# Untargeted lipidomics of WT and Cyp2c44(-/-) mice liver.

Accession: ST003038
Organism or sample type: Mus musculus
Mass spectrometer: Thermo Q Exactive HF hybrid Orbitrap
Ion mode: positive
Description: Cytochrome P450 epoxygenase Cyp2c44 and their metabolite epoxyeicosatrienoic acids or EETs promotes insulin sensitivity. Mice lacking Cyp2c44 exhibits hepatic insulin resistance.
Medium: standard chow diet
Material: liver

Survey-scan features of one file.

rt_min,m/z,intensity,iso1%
7.67,568.5298,1.7e6,-
7.67,810.6043,1.7e6,41
7.67,714.5337,1.6e6,-
7.67,629.4769,1.3e6,-
7.67,613.4451,1.1e6,-
7.67,611.4695,1.0e6,-
7.67,496.3393,9.5e5,-
7.68,836.5827,3.3e6,52
7.68,471.2863,2.6e6,36
7.68,845.6094,2.4e6,55
7.68,762.4729,2.1e6,-
7.68,205.6373,2.0e6,-
7.68,746.5372,1.9e6,41
7.68,592.4929,1.8e6,-
7.68,205.6434,1.5e6,-
7.68,828.5700,1.2e6,57
7.68,744.5193,1.1e6,-
7.68,712.4934,1.1e6,-
7.68,215.1794,1.1e6,-
7.68,205.8880,9.6e5,-
7.69,812.5448,8.0e6,61
7.69,420.4044,4.6e6,-
7.69,740.4862,3.0e6,42
7.69,738.4715,2.9e6,-
7.69,726.5083,2.9e6,48
7.69,832.5859,2.4e6,49
7.69,860.5202,2.1e6,47
7.69,273.2284,2.0e6,-
7.69,742.5021,2.0e6,-
7.69,880.6469,1.6e6,-
7.69,700.5462,1.1e6,-
7.69,876.6095,1.1e6,-
7.69,300.9884,9.7e5,-
7.69,688.4644,9.5e5,-
7.70,650.5358,9.1e6,46
7.70,582.5456,5.9e6,39
7.70,654.4944,5.5e6,47
7.70,615.4993,4.4e6,47
7.70,870.5619,4.0e6,56
7.70,872.5757,3.4e6,52
7.70,874.5401,1.5e6,-
7.70,406.3310,1.3e6,-
7.70,423.3467,9.6e5,-
7.71,557.4565,1.0e7,39
7.71,621.4361,8.4e6,43
7.71,882.6834,4.5e6,66
7.71,686.4851,3.1e6,-
7.71,1070.7857,2.7e6,68
7.71,585.4136,1.2e6,-
7.73,670.4896,3.3e6,-
7.73,299.2004,2.9e6,24
7.73,662.4994,1.3e6,65
7.73,405.7855,1.1e6,-
7.74,519.5124,2.2e6,-
7.74,537.5234,2.2e6,-
7.74,455.3282,1.5e6,-
7.74,489.3121,1.2e6,-
7.74,526.4099,1.1e6,-
7.74,538.5200,1.0e6,-
7.74,554.5485,9.8e5,-
7.76,788.5451,5.9e6,53
7.76,668.6177,1.5e6,45
7.76,673.5286,1.5e6,-
7.76,650.4749,1.2e6,-
7.77,454.3882,4.4e6,30
7.77,588.4341,4.2e6,-
7.77,738.5077,3.4e6,48
7.77,888.5761,2.6e6,53
7.77,564.5346,2.5e6,-
7.77,686.1830,2.0e6,-
7.77,314.3051,1.7e6,-
7.77,594.5817,1.3e6,-
7.78,764.5229,7.5e6,51
7.78,665.4333,6.3e6,-
7.78,482.4923,2.0e6,-
7.78,681.4282,1.9e6,-
7.78,710.4545,1.8e6,-
7.78,825.5476,1.6e6,-
7.78,687.4885,1.4e6,-
7.78,842.5364,1.1e6,-
7.79,810.5080,9.3e6,55
7.79,555.4408,6.8e6,46
7.79,788.5238,6.0e6,57
7.79,315.1954,5.7e6,21
7.79,552.5341,5.5e6,38
7.79,812.5815,5.1e6,58
7.79,255.1741,3.1e6,20
7.79,538.4014,3.0e6,29
7.79,756.5190,2.6e6,54
7.79,664.4794,2.5e6,46
7.79,603.4609,1.7e6,-
7.79,214.0894,1.2e6,-
7.79,537.4302,1.0e6,-
7.79,622.5772,1.0e6,-
7.79,666.4594,1.0e6,-
7.81,814.5595,6.8e6,60
7.81,808.5482,6.2e6,49
7.81,702.5077,5.2e6,44
7.81,924.5610,4.9e6,58
7.81,885.5499,4.4e6,48
